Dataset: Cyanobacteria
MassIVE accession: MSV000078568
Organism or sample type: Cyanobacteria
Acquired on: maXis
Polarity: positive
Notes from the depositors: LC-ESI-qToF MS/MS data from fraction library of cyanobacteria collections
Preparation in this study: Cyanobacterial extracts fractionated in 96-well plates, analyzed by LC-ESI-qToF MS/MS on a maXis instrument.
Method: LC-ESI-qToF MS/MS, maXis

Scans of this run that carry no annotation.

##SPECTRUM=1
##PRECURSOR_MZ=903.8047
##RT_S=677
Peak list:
901.717;56
901.559;89
770.483;65
770.401;55
769.465;83
747.493;58
697.471;61
467.546;66
430.910;61
362.926;57
357.143;76
294.932;66
265.958;68
226.947;100

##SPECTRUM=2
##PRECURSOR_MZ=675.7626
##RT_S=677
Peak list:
673.529;100
673.486;59
672.534;50
672.448;43
642.945;46
640.455;62
634.433;42
566.504;47
471.359;42
397.168;43
363.214;78
257.109;43
249.210;44
181.129;44

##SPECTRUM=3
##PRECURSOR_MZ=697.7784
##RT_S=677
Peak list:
695.537;55
695.499;100
695.375;59
694.539;94
659.287;62
566.871;47
560.470;47
545.429;45
482.536;50
385.224;54
271.123;47
181.079;46
158.966;53
114.058;46

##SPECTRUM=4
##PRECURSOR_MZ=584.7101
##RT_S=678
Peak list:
582.906;78
582.613;43
582.397;100
536.569;37
533.313;37
516.971;35
515.759;34
447.897;49
348.993;34
341.241;34
301.175;34
265.274;43
256.073;35
151.152;39

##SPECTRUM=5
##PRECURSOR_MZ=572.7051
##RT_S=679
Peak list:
570.432;31
570.315;66
569.422;48
529.474;27
521.351;28
520.357;76
475.295;53
432.936;25
363.173;100
337.257;27
307.109;56
298.155;28
251.047;47
214.153;24

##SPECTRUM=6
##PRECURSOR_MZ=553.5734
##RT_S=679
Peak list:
551.625;9
551.503;10
551.362;7
550.629;7
532.469;11
515.453;4
515.291;7
499.283;7
498.280;45
497.280;100
441.213;15
261.240;6
260.233;4
243.209;4

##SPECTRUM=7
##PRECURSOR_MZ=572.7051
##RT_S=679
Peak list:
570.870;19
570.444;29
570.302;23
569.420;22
569.318;37
520.361;79
475.295;100
419.258;33
363.169;57
325.266;22
315.207;19
307.108;41
280.259;20
251.048;18

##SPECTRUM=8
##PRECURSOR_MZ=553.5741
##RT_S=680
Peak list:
551.579;3
551.498;9
551.355;5
550.631;5
550.472;4
533.476;5
532.472;9
499.280;6
498.283;45
497.279;100
441.220;11
386.162;3
369.319;3
260.235;4

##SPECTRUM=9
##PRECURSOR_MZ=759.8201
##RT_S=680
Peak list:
756.538;44
685.457;39
565.274;46
510.318;54
509.303;74
498.876;36
491.262;100
490.379;35
443.378;35
394.267;33
364.172;39
271.320;33
135.119;34
129.990;35

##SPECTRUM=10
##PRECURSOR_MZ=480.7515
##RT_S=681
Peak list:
479.191;51
478.531;100
478.418;50
464.527;60
442.307;54
441.294;39
439.306;49
383.398;55
369.978;55
349.211;55
256.267;49
254.258;59
243.283;43
205.106;57

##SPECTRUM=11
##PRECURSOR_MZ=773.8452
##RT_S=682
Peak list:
771.496;64
770.484;15
566.891;8
522.307;17
521.308;52
519.284;7
495.292;12
494.279;27
493.275;100
471.292;7
309.244;11
263.237;8
243.081;10
226.951;8

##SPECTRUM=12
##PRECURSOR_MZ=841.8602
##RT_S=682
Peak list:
839.577;5
795.513;5
775.519;13
774.604;6
774.517;56
773.518;100
585.444;6
522.303;7
521.309;8
493.277;14
379.182;4
294.935;4
291.186;5
226.949;9

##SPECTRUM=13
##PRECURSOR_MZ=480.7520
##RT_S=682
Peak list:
441.312;67
439.312;74
418.434;70
372.730;100
284.329;67
279.977;86
257.309;70
257.261;84
256.269;81
242.287;86
228.270;91
228.228;68
196.124;65
140.069;98

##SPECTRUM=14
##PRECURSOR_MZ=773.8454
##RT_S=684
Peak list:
771.578;11
771.497;39
770.492;19
522.308;12
521.309;54
519.287;10
495.288;13
494.278;45
493.278;100
491.276;10
337.266;10
310.257;9
309.236;12
226.949;9

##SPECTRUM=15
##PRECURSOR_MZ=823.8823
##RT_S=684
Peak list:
821.550;19
821.515;11
661.486;18
547.315;9
546.311;40
545.308;81
523.322;8
521.307;12
520.301;20
519.292;100
361.270;8
243.088;9
226.949;8
145.046;11

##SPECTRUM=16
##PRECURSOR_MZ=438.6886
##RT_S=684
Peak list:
436.331;71
405.410;75
390.737;79
371.152;100
304.030;71
240.268;69
215.251;60
214.261;79
214.242;71
186.897;59

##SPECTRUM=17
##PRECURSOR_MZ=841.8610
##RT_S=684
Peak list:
839.518;14
795.502;10
775.526;14
774.519;44
773.519;100
772.492;9
771.507;11
615.454;9
585.450;11
566.888;9
521.311;18
494.281;10
493.274;22
226.949;20

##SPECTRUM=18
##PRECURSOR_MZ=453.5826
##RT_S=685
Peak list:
451.376;100
451.285;54
414.285;50
413.192;70
386.181;50
385.165;51
377.181;61
371.165;61
365.380;61
342.300;64
320.855;70
263.132;73
242.278;56
239.853;57

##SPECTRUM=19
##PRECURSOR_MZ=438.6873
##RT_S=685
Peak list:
436.453;49
399.259;35
372.159;31
371.180;46
331.188;43
312.369;36
301.178;37
242.288;38
219.066;38
214.250;100
171.059;41

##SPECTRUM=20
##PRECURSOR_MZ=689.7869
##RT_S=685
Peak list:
687.440;29
686.592;29
686.452;31
661.508;34
624.452;23
590.396;42
589.408;23
560.439;28
433.250;50
407.275;26
405.252;23
377.230;100
277.141;23
211.056;28

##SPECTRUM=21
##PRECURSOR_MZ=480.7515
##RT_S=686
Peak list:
479.245;86
479.149;87
478.333;100
477.412;49
377.305;53
355.171;65
317.234;59
308.236;59
258.287;52
255.303;57
242.283;57
228.270;49
191.143;59
135.988;48

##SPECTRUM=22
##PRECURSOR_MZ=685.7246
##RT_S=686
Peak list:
683.499;64
683.439;42
682.838;29
661.501;37
656.490;27
589.410;30
588.399;30
409.229;30
407.270;34
377.230;100
277.144;30
266.282;28
226.947;30
198.058;26

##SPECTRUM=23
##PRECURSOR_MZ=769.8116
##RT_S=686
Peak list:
766.518;59
737.259;48
703.473;53
609.459;51
566.892;53
521.307;71
519.294;89
498.904;84
495.295;61
493.278;71
491.266;49
430.904;59
226.950;100
185.039;46

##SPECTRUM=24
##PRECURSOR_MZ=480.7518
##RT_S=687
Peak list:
479.248;100
477.441;55
477.296;56
466.460;58
459.464;49
442.297;75
441.326;66
382.401;46
374.963;46
349.026;54
261.110;43
256.710;49
216.925;46
208.018;57

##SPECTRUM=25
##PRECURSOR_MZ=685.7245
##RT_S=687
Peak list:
683.516;64
683.439;87
617.515;24
570.870;28
560.411;34
433.258;36
407.277;25
377.228;100
371.242;32
276.130;28
243.939;27
226.955;26
163.036;24
138.087;24

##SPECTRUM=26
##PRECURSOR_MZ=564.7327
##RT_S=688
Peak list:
562.520;47
562.475;38
562.398;58
561.577;36
561.458;36
547.478;43
544.475;39
430.915;43
362.920;100
313.268;45
290.281;37
226.954;59
163.146;36
158.961;70

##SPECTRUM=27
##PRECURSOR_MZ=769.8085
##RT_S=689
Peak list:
767.568;26
765.612;34
521.317;33
520.298;48
519.291;100
517.273;26
495.294;78
493.277;78
491.263;27
430.925;33
335.260;24
311.258;25
226.952;31
185.041;26

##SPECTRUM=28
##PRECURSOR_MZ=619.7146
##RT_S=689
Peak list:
617.496;46
617.469;100
617.426;40
616.797;25
616.460;21
549.469;23
540.318;23
539.303;24
522.673;22
508.446;23
505.824;21
391.242;68
391.171;21
240.276;21

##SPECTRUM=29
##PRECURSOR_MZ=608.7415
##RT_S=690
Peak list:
606.499;93
606.415;100
605.427;83
355.341;65
341.219;54
329.182;58
319.222;68
316.204;57
283.256;62
268.173;64
247.166;64
164.945;70
164.920;72
105.072;59

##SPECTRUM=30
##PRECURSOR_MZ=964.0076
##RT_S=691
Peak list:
961.694;62
801.555;41
707.365;74
659.357;100
572.474;45
522.593;40
513.001;42
504.867;43
397.228;45
376.209;43
363.292;41
314.282;44
226.946;90
185.112;49

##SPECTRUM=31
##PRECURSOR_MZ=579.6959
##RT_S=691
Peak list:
577.852;43
577.409;100
576.886;61
540.316;79
539.310;100
391.337;60
390.337;51
327.166;47
285.954;42
254.282;47
252.880;49
226.949;71
223.114;43
142.937;64

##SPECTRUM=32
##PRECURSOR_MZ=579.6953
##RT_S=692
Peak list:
577.639;28
577.492;84
577.393;34
576.893;41
576.491;37
576.396;54
539.321;89
492.560;32
447.886;32
327.157;100
304.122;27
283.316;30
226.955;36
142.936;40

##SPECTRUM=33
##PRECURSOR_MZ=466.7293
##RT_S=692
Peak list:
464.521;48
464.391;59
464.286;52
463.783;70
425.381;44
397.253;44
394.347;49
379.164;43
301.197;44
296.333;54
257.068;43
242.283;57
226.942;100
216.981;55

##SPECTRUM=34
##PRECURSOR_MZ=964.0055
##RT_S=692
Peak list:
961.724;37
805.666;34
801.570;72
707.363;68
659.366;100
609.373;31
443.249;34
301.131;37
299.232;30
240.076;33
226.948;40
217.189;31
180.063;34
127.076;33

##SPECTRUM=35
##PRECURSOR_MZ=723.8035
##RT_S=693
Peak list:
721.558;100
721.472;41
719.818;32
700.534;24
686.447;39
685.434;97
658.506;25
657.372;25
609.459;22
307.215;20
278.145;22
255.132;20
252.877;20
115.072;21

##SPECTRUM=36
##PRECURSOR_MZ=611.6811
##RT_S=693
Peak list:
609.672;40
609.494;44
609.457;45
609.410;58
608.481;79
600.944;45
423.304;51
391.336;89
390.331;100
361.330;55
360.327;80
275.151;44
244.078;62
192.139;40

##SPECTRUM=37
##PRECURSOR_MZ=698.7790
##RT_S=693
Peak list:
696.517;31
696.465;39
586.814;28
566.888;90
562.469;28
523.589;31
430.913;81
362.938;33
343.178;28
337.101;28
294.942;28
285.235;31
226.950;100
123.118;33

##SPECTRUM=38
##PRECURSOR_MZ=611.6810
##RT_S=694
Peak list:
609.662;15
609.477;16
609.417;31
609.360;18
423.315;17
391.336;64
390.334;100
362.337;21
361.327;16
360.322;76
327.152;21
250.177;31
244.080;22
164.922;17

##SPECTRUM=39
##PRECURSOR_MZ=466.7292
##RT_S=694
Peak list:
463.785;41
457.760;40
440.492;40
407.997;43
371.178;41
320.326;50
288.105;44
259.909;42
242.281;100
226.947;41
219.091;39
217.926;43
142.057;52
140.067;42

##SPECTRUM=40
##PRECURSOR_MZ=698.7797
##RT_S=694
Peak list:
696.640;38
696.552;100
669.959;36
560.458;34
430.911;51
337.279;41
315.119;34
315.087;38
310.284;34
307.246;34
226.952;90
213.181;34
211.208;34
158.963;47

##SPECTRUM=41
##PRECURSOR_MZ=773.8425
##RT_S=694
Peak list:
771.501;100
638.469;33
634.918;27
566.875;64
531.505;27
522.592;66
519.288;31
491.285;30
430.913;34
409.191;30
329.269;27
325.769;26
226.951;56
158.961;32

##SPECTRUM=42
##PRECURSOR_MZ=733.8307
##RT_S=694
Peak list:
733.826;100
731.576;45
731.509;56
730.542;51
698.983;52
698.493;77
522.604;59
498.910;63
430.906;46
339.197;48
339.146;46
289.160;47
226.955;77
158.962;82

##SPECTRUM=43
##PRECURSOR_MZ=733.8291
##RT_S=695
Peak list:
731.572;38
731.529;34
731.488;17
731.419;26
730.526;19
699.483;35
698.982;34
698.484;34
663.539;18
602.523;18
494.558;22
430.913;100
252.877;18
226.949;46

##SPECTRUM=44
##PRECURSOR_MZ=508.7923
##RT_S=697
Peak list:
506.860;61
506.570;85
472.419;49
449.268;57
441.387;44
371.169;46
340.372;45
314.237;51
300.962;49
300.210;44
284.296;53
270.308;44
256.260;100
226.952;69

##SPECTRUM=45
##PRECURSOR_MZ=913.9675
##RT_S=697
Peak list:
911.665;8
911.609;5
872.535;4
871.529;5
851.558;4
850.551;35
849.548;100
774.530;10
773.525;5
659.363;8
658.348;5
546.312;7
545.309;15
349.209;4

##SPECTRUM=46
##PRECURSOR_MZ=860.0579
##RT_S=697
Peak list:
857.698;54
841.673;29
759.603;28
758.605;62
757.597;100
560.337;28
523.329;21
434.159;21
432.916;24
409.304;23
390.260;21
319.184;22
281.116;21
175.147;22

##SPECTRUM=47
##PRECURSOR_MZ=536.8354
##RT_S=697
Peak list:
534.555;48
533.411;37
520.584;36
451.784;37
308.811;37
307.072;47
284.331;100
280.266;37
276.286;38
270.309;36
266.290;37
172.092;37
142.937;80
132.986;45

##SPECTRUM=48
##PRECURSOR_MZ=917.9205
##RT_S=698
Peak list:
915.589;9
914.592;14
913.582;11
871.528;5
851.555;25
850.550;61
849.548;100
747.528;4
585.300;5
546.310;8
545.308;27
503.247;6
349.206;5
299.072;5

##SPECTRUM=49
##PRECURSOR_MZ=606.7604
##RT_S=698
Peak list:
604.437;100
603.470;62
603.400;99
588.563;70
567.552;75
520.605;62
509.604;61
497.274;73
350.261;65
279.230;62
277.176;65
207.103;96
177.127;62
148.087;62

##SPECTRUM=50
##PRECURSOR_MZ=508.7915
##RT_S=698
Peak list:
506.560;100
492.483;32
469.317;40
454.330;31
441.293;30
427.698;35
298.271;42
284.291;50
281.145;34
270.243;33
256.263;45
255.287;33
172.115;30
110.097;41

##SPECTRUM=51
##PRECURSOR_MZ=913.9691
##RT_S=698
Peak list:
871.519;4
851.552;15
850.551;50
849.548;100
775.539;3
774.524;4
773.517;3
659.360;4
585.306;3
546.313;9
545.307;14
503.245;3
494.565;4
259.079;3

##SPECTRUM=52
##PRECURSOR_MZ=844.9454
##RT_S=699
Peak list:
842.690;6
841.691;4
775.535;4
774.518;7
773.515;8
665.511;3
546.309;11
545.308;100
523.325;4
362.276;3
361.273;12
287.235;3
243.081;3
119.083;3

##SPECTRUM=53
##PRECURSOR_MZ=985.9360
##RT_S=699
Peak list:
983.656;11
915.575;5
914.582;11
913.587;7
852.549;6
851.554;29
850.551;55
849.548;100
738.144;5
646.243;5
546.301;6
545.302;19
184.896;6
150.133;5

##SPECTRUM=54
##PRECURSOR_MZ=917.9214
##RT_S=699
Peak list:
915.611;9
914.582;16
913.584;8
871.545;11
851.557;21
850.544;78
849.545;100
749.509;5
748.501;5
546.311;7
545.303;26
503.247;6
299.072;7
259.069;6

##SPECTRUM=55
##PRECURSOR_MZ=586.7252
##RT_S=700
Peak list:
584.517;79
584.450;38
567.532;73
391.320;43
384.345;38
339.281;71
329.250;37
312.281;39
311.286;43
310.273;100
296.298;41
278.245;37
201.170;47
161.133;38

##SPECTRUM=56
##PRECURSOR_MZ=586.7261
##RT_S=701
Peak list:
584.519;83
584.450;26
571.468;33
515.440;21
357.208;17
340.288;33
339.287;100
310.273;32
285.238;21
265.250;19
233.187;21
215.177;44
161.136;27
109.104;17

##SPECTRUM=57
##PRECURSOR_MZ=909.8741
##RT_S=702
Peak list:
907.897;6
907.654;8
907.590;6
854.603;6
809.532;7
776.523;7
775.522;35
774.518;81
773.517;100
701.445;6
523.318;12
492.262;9
491.262;21
229.090;6

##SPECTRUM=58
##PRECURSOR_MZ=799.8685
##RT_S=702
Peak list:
797.514;37
545.313;84
528.871;14
524.325;14
523.324;29
522.599;15
517.277;44
498.913;18
497.301;30
496.303;14
495.294;100
311.258;23
226.952;23
191.100;14

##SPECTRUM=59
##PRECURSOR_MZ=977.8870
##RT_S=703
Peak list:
933.476;13
931.476;33
913.583;9
796.520;10
796.481;9
795.496;11
775.528;10
774.527;37
773.516;100
531.259;10
491.260;15
362.920;10
299.084;10
158.964;12

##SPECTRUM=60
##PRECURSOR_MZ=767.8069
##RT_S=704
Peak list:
765.554;17
765.513;15
764.511;13
701.490;13
698.496;14
697.486;20
523.326;44
491.261;100
430.910;18
340.290;14
339.286;36
307.227;15
300.276;13
226.947;20
